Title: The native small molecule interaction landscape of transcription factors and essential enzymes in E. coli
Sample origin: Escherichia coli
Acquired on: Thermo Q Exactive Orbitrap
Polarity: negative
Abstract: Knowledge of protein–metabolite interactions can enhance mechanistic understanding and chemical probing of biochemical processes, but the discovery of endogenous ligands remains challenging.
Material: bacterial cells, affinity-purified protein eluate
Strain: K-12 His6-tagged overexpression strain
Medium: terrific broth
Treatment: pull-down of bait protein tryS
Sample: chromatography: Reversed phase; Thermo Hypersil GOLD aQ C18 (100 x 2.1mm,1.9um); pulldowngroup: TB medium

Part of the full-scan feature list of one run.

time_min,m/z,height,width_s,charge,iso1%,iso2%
0.15,285.170,1.0e4,9,-,-,-
0.17,312.914,9.1e3,5,-,-,-
0.19,191.070,1.5e4,42,-,-,-
0.19,123.027,1.0e4,26,-,-,-
0.25,119.049,1.2e4,41,-,-,-
0.25,230.947,1.1e4,12,-,-,-
0.25,145.013,9.2e3,6,-,-,-
0.27,194.833,1.4e4,36,-,-,-
0.27,388.840,9.7e3,10,-,-,-
0.30,171.977,1.3e4,36,-,-,-
0.30,147.044,1.1e4,15,-,-,-
0.32,148.039,9.7e3,30,-,-,-
0.32,245.103,9.5e3,12,-,-,-
0.34,208.934,1.3e4,15,-,-,-
0.34,270.904,1.1e4,15,-,-,-
0.34,107.016,1.0e4,14,-,-,-
0.34,197.909,9.8e3,17,-,-,-
0.36,193.910,1.3e4,30,-,-,-
0.36,164.034,1.0e4,8,-,-,-
0.38,265.144,1.1e4,14,-,-,-
0.38,215.055,1.1e4,14,-,-,-
0.40,134.060,1.2e4,44,-,-,-
0.42,297.959,1.1e4,44,-,-,-
0.42,297.170,1.0e4,18,-,-,-
0.42,120.044,1.0e4,15,-,-,-
0.45,224.077,5.5e4,50,-,-,-
0.45,214.189,1.1e4,39,-,-,-
0.45,236.173,1.0e4,28,-,-,-
0.47,116.024,1.3e4,37,-,-,-
0.47,282.947,1.2e4,27,-,-,-
0.47,336.815,1.1e4,9,-,-,-
0.47,129.029,1.1e4,12,-,-,-
0.49,290.893,1.2e4,18,-,-,-
0.49,180.066,1.1e4,30,-,-,-
0.49,144.029,1.1e4,15,-,-,-
0.51,237.149,9.7e3,8,-,-,-
0.53,216.853,8.1e4,45,-,-,-
0.53,146.992,1.9e4,39,-,-,-
0.53,194.977,1.5e4,14,-,-,-
0.53,233.924,1.2e4,13,-,-,-
